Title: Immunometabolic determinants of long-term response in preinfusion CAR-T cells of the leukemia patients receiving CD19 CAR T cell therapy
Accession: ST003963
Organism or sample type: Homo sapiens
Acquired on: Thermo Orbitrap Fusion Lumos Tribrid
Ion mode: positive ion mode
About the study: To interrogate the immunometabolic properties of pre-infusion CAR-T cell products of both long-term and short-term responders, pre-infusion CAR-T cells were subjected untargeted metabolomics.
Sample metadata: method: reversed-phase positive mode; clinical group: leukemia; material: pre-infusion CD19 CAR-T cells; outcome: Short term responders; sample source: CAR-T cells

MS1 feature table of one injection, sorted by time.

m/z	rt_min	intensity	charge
1238.6352	4.39	1.6e5	2
708.5108	4.40	7.2e5	-
708.2242	4.40	6.0e5	-
113.1072	4.40	4.7e5	-
620.1987	4.40	4.0e5	-
619.8223	4.40	3.6e5	2
180.1020	4.40	2.6e5	-
708.9410	4.40	1.9e5	-
131.1178	4.41	1.4e6	-
125.0363	4.41	4.3e5	-
138.0912	4.41	1.8e5	-
721.7760	4.41	1.7e5	-
256.1756	4.42	4.1e5	-
157.0836	4.42	2.7e5	-
694.9295	4.43	7.0e5	-
998.5003	4.43	7.0e5	-
998.1015	4.43	6.1e5	-
618.9427	4.43	6.1e5	2
694.6449	4.43	4.0e5	-
261.1310	4.43	3.7e5	-
1246.6223	4.43	3.5e5	-
701.3630	4.43	3.5e5	-
695.5043	4.43	2.8e5	-
831.5887	4.43	2.6e5	-
1255.1063	4.43	2.6e5	-
825.0848	4.43	2.4e5	3
699.7854	4.43	2.2e5	-
284.2069	4.43	2.1e5	-
1247.1244	4.44	1.3e6	2
1246.8735	4.44	1.2e6	2
695.2162	4.44	8.3e5	-
178.2861	4.44	8.0e5	-
694.7861	4.44	7.7e5	-
997.9008	4.44	6.8e5	-
679.2096	4.44	5.6e5	-
703.6471	4.44	5.5e5	-
626.9484	4.44	5.1e5	-
707.7907	4.44	5.1e5	-
998.3018	4.44	5.0e5	-
997.7029	4.44	4.7e5	-
707.9338	4.44	4.7e5	-
1002.5059	4.44	4.6e5	-
712.0767	4.44	4.6e5	1
703.7897	4.44	4.2e5	-
1254.8573	4.44	4.1e5	-
707.5048	4.44	4.0e5	-
714.7909	4.44	3.9e5	-
705.5036	4.44	3.9e5	-
678.9240	4.44	3.8e5	-
701.7846	4.44	3.8e5	-
701.6433	4.44	3.8e5	-
701.9293	4.44	3.7e5	-
679.3539	4.44	3.7e5	-
679.0680	4.44	3.7e5	-
818.4166	4.44	3.7e5	-
820.7552	4.44	3.6e5	-
836.7423	4.44	3.4e5	-
1251.1187	4.44	3.3e5	2
1004.2914	4.44	3.2e5	-
110.4115	4.44	3.1e5	-
1258.1212	4.44	3.0e5	-
110.3892	4.44	3.0e5	-
1004.0913	4.44	2.7e5	-
705.3604	4.44	2.6e5	-
825.9240	4.44	2.5e5	-
137.9867	4.44	2.5e5	-
820.5861	4.44	2.4e5	2
1266.3672	4.44	2.3e5	-
137.9586	4.44	2.3e5	-
110.3670	4.44	2.2e5	-
791.9097	4.44	2.2e5	3
1257.3708	4.44	2.2e5	2
1257.1130	4.44	2.1e5	-
833.2529	4.44	2.0e5	3
202.0888	4.44	1.9e5	-
110.4338	4.44	1.9e5	-
716.2247	4.45	1.5e6	-
834.7594	4.45	1.4e6	3
178.2820	4.45	1.0e6	-
1001.9101	4.45	9.3e5	-
1001.7095	4.45	7.2e5	-
695.0719	4.45	7.0e5	-
619.3192	4.45	6.8e5	-
707.6465	4.45	6.6e5	-
1002.3075	4.45	6.3e5	-
619.0683	4.45	6.1e5	2
626.1961	4.45	5.2e5	-
699.4994	4.45	4.5e5	-
714.3615	4.45	3.7e5	1
810.7486	4.45	3.3e5	-
714.5046	4.45	3.3e5	-
714.6467	4.45	3.0e5	-
792.0765	4.45	2.7e5	3
699.3565	4.45	2.6e5	-
619.6953	4.45	2.5e5	-
825.2469	4.45	2.3e5	-
833.4203	4.45	2.2e5	-
615.9393	4.45	1.9e5	-
608.3141	4.45	1.7e5	-
617.5672	4.45	1.7e5	-
629.4479	4.45	1.7e5	-
626.5728	4.46	1.5e6	-
721.7997	4.46	1.5e6	-
721.6561	4.46	1.2e6	-
626.6977	4.46	1.2e6	-
715.5083	4.46	1.2e6	1
626.3216	4.46	1.1e6	2
721.9428	4.46	1.1e6	-
631.5757	4.46	8.6e5	-
716.3671	4.46	8.6e5	-
721.5128	4.46	8.3e5	-
1002.1093	4.46	7.6e5	-
834.5912	4.46	7.3e5	-
631.4501	4.46	7.2e5	2
1010.1161	4.46	4.1e5	-
253.1282	4.46	4.1e5	-
721.3668	4.46	4.0e5	-
722.2283	4.46	4.0e5	-
842.0976	4.46	3.7e5	-
1251.3750	4.46	3.3e5	2
1001.3058	4.46	3.2e5	-
841.4267	4.46	3.1e5	-
707.2185	4.46	2.9e5	-
167.0128	4.46	2.4e5	-
1009.7129	4.46	2.3e5	-
702.0701	4.46	1.9e5	-
701.5033	4.46	1.8e5	-
631.7007	4.47	1.0e6	-
841.7632	4.47	8.6e5	2
841.5947	4.47	7.2e5	3
722.0859	4.47	5.2e5	-
719.3672	4.47	5.0e5	-
719.0798	4.47	3.8e5	-
1009.9143	4.47	3.8e5	-
838.9261	4.47	3.6e5	-
677.6383	4.47	3.5e5	-
719.2233	4.47	2.8e5	-
677.3515	4.47	2.8e5	-
629.5724	4.47	2.6e5	-
275.1102	4.47	2.4e5	-
727.6586	4.47	2.2e5	-
270.1548	4.47	2.1e5	-
1010.5169	4.47	2.1e5	-
631.8261	4.48	6.0e5	-
677.4952	4.48	4.0e5	-
790.2430	4.48	2.9e5	3
838.7581	4.48	1.6e5	3
918.2667	4.49	3.7e5	-
539.1529	4.49	1.9e5	-
495.1887	4.50	1.3e6	-
1240.3841	4.50	5.9e5	-
549.1770	4.50	5.2e5	-
351.1034	4.50	4.1e5	-
172.0587	4.50	4.0e5	-
719.5109	4.50	4.0e5	-
549.8456	4.50	3.3e5	-
328.1182	4.50	3.2e5	-
918.4327	4.50	2.5e5	-
441.0873	4.50	2.4e5	-
140.0685	4.50	2.2e5	-
381.0649	4.50	2.2e5	-
839.2597	4.50	1.9e5	-
612.1841	4.50	1.6e5	-
549.3998	4.51	1.5e6	-
327.1330	4.51	1.5e6	-
248.0312	4.51	1.4e6	-
987.7118	4.51	1.3e6	-
1234.3874	4.51	1.2e6	2
549.5114	4.51	1.1e6	-
549.2885	4.51	1.0e6	3
135.0747	4.51	1.0e6	-
618.5752	4.51	9.2e5	-
106.0764	4.51	9.0e5	-
117.0641	4.51	7.8e5	-
549.7344	4.51	6.0e5	-
365.0924	4.51	5.5e5	-
359.0828	4.51	5.1e5	-
153.0854	4.51	5.0e5	-
367.0907	4.51	4.2e5	-
342.1070	4.51	4.0e5	-
213.0645	4.51	3.8e5	-
517.1707	4.51	3.7e5	-
1240.8826	4.51	3.4e5	-
1240.1339	4.51	3.2e5	2
992.5081	4.51	2.7e5	-
250.0317	4.51	2.6e5	-
704.0801	4.51	2.4e5	-
357.0706	4.51	2.2e5	-
494.1853	4.51	2.2e5	-
125.5383	4.51	1.9e5	-
533.1352	4.51	1.9e5	-
703.9368	4.51	1.8e5	-
393.0916	4.51	1.7e5	-
205.0971	4.52	1.4e6	1
712.0866	4.52	1.3e6	-
711.9434	4.52	1.1e6	-
712.2295	4.52	9.2e5	-
830.2657	4.52	8.5e5	3
830.4319	4.52	7.6e5	-
223.0490	4.52	6.7e5	-
711.7999	4.52	6.1e5	-
712.3727	4.52	5.9e5	-
232.0590	4.52	5.9e5	-
622.9514	4.52	5.7e5	2
996.3167	4.52	4.3e5	-
996.1159	4.52	4.0e5	-
996.5165	4.52	3.9e5	-
553.9587	4.52	3.0e5	-
593.9070	4.52	2.7e5	-
787.5165	4.52	2.5e5	-
787.3725	4.52	2.4e5	-
348.1243	4.52	2.3e5	-
708.2226	4.52	2.3e5	-
1101.7175	4.52	2.2e5	-
786.1646	4.52	2.2e5	-
1248.6231	4.52	2.2e5	-
623.5749	4.52	2.2e5	-
594.3085	4.52	2.2e5	-
146.0601	4.52	1.8e5	-
999.3048	4.52	1.8e5	-
992.7076	4.52	1.8e5	-
623.0766	4.53	8.9e5	-
227.1756	4.53	5.8e5	-
238.0763	4.53	4.7e5	-
628.3303	4.53	4.1e5	-
717.6604	4.53	4.1e5	-
787.2297	4.53	4.0e5	-
787.0864	4.53	3.6e5	-
998.9050	4.53	3.2e5	-
216.0812	4.53	3.1e5	-
215.0602	4.53	3.0e5	-
628.4552	4.53	2.8e5	-
712.5151	4.53	2.7e5	-
1245.1403	4.53	2.7e5	2
241.0596	4.53	2.6e5	-
252.0024	4.53	2.5e5	-
718.0895	4.53	2.4e5	-
837.2706	4.53	2.3e5	-
837.1016	4.53	2.1e5	2
1244.8911	4.53	2.0e5	1
918.0981	4.53	1.9e5	2
623.2018	4.54	5.9e5	-
717.9474	4.54	4.0e5	-
717.8032	4.54	3.6e5	-
832.9241	4.54	3.3e5	-
996.9114	4.54	2.2e5	-
830.0936	4.54	2.1e5	-
178.2827	4.55	3.6e5	-
152.1070	4.55	2.6e5	-
1062.9390	4.55	3.9e5	2
677.8883	4.56	2.4e5	2
948.4582	4.56	1.6e5	2
125.0556	4.57	1.8e5	-
230.0982	4.58	8.9e5	1
305.1572	4.58	2.4e5	-
328.2331	4.58	1.8e5	-
713.2200	4.59	9.1e5	-
207.1130	4.59	6.3e5	-
998.7056	4.59	4.7e5	-
162.1106	4.59	4.6e5	-
209.1134	4.59	4.1e5	-
832.7573	4.59	3.4e5	-
831.7551	4.59	3.2e5	-
231.1704	4.59	2.9e5	-
831.9222	4.60	8.9e5	3
713.0772	4.60	5.0e5	-
624.5694	4.60	3.1e5	-
104.0575	4.60	1.9e5	-
999.1042	4.60	1.9e5	-
713.3633	4.61	1.3e6	1
832.0890	4.61	1.0e6	3
998.3038	4.61	4.9e5	-
998.5051	4.61	4.8e5	-
713.9357	4.61	4.5e5	-
624.1931	4.61	3.0e5	2
713.6497	4.62	1.1e6	-
713.7929	4.62	7.1e5	-
314.1811	4.62	5.5e5	-
624.4439	4.62	3.7e5	-
297.1546	4.62	3.2e5	-
624.3188	4.62	3.0e5	-
331.9889	4.62	2.6e5	3
497.4798	4.62	1.7e5	1
220.1896	4.63	2.5e5	-
261.1445	4.63	2.0e5	-
249.2435	4.65	2.4e5	-
710.8480	4.65	1.9e5	2
474.2345	4.65	2.5e5	3
249.4942	4.65	1.9e5	-
209.1383	4.67	2.4e5	-
182.1088	4.68	5.5e5	1
620.9484	4.68	2.8e5	-
136.1030	4.68	2.6e5	-
709.2246	4.68	1.9e5	-
827.2605	4.68	1.9e5	3
709.6536	4.69	7.8e5	-
709.5112	4.69	6.7e5	-
993.1106	4.69	3.1e5	-
131.0522	4.69	1.6e5	-
709.3682	4.70	5.4e5	-
827.4281	4.70	4.3e5	-
621.0733	4.70	2.8e5	-
620.8232	4.70	2.6e5	-
992.9117	4.70	2.5e5	-
130.1589	4.71	5.8e5	-
168.1470	4.71	2.7e5	-
992.7109	4.71	2.0e5	-
327.2015	4.72	9.2e5	1
227.1755	4.73	3.5e5	1
188.0931	4.73	7.7e5	-
113.9636	4.73	6.9e5	-
141.0910	4.73	1.9e5	-
113.1072	4.75	4.5e5	-
455.2276	4.75	1.7e5	3
125.9862	4.76	6.0e5	-
358.2073	4.76	4.8e5	1
141.9586	4.76	3.3e5	-
150.0914	4.78	6.1e5	1
246.1701	4.79	2.6e5	-
113.1072	4.81	4.1e5	-
124.0393	4.82	3.6e5	-
372.1865	4.82	2.7e5	-
377.1437	4.82	1.6e5	-
371.2276	4.83	5.5e5	1
113.1072	4.83	4.2e5	-
174.1488	4.84	5.3e5	1
360.0609	4.84	3.8e5	-
343.0343	4.84	3.8e5	-
115.0865	4.84	3.1e5	-
365.0162	4.84	2.6e5	-
125.0363	4.86	4.0e5	-
124.0393	4.86	3.5e5	-
245.1861	4.86	2.1e5	-
402.2334	4.89	4.7e5	1
138.0911	4.90	2.5e5	-
125.0363	4.93	3.7e5	-
124.0757	4.94	3.5e5	-
416.2128	4.94	3.1e5	-
415.2539	4.94	3.0e5	1
195.0993	4.94	1.6e5	-
340.2596	4.95	6.0e5	1
131.0523	4.95	1.6e5	-
113.9636	4.96	6.1e5	-
124.0393	4.96	3.2e5	-
220.1333	4.96	2.8e5	1
180.0657	4.96	2.2e5	-
115.0865	4.97	3.0e5	-
139.0752	4.98	2.2e5	-
446.2597	4.99	3.6e5	1
125.0597	4.99	3.1e5	-
113.1072	5.01	4.1e5	1
211.1328	5.01	2.1e5	-
204.1230	5.01	1.9e5	-
113.9636	5.03	5.7e5	-
334.2226	5.03	2.7e5	-
123.0804	5.03	2.2e5	-
215.1256	5.03	1.8e5	-
459.2801	5.04	2.5e5	-
149.0234	5.04	1.9e5	-
125.9862	5.05	6.2e5	-
113.1072	5.05	4.2e5	-
460.2390	5.05	2.3e5	-
709.7913	5.05	1.6e5	-
267.1204	5.07	1.7e5	-
202.1801	5.07	1.6e5	-
490.2859	5.08	3.9e5	1
125.0363	5.08	3.6e5	-
186.1490	5.08	1.7e5	-
202.2165	5.10	2.1e5	-
178.2850	5.11	1.6e5	-
503.3063	5.12	1.6e5	-
113.1072	5.13	4.4e5	-
950.1612	5.14	1.7e5	3
504.2652	5.15	3.1e5	1
113.9636	5.16	5.3e5	-
736.3911	5.16	3.7e5	2
216.1958	5.17	5.7e5	1
261.1428	5.17	4.2e5	-
534.3123	5.18	2.8e5	1
183.1017	5.19	3.7e5	1
453.3438	5.19	7.6e5	1
202.2165	5.19	4.2e5	-
564.3591	5.20	1.3e6	1
223.1541	5.20	3.5e5	-
170.1175	5.21	1.9e5	-
210.1101	5.21	1.8e5	-
766.7003	5.22	4.0e5	-
116.1069	5.22	3.5e5	-
295.1154	5.22	2.6e5	-
711.9361	5.22	2.5e5	-
766.8546	5.23	5.1e5	-
712.1509	5.23	5.0e5	-
830.4249	5.23	4.3e5	-
712.0078	5.23	4.0e5	-
830.5081	5.23	3.5e5	3
905.8258	5.23	3.4e5	-
906.1895	5.23	3.4e5	-
905.9159	5.23	3.2e5	-
996.5072	5.23	3.0e5	-
766.5467	5.23	2.9e5	-
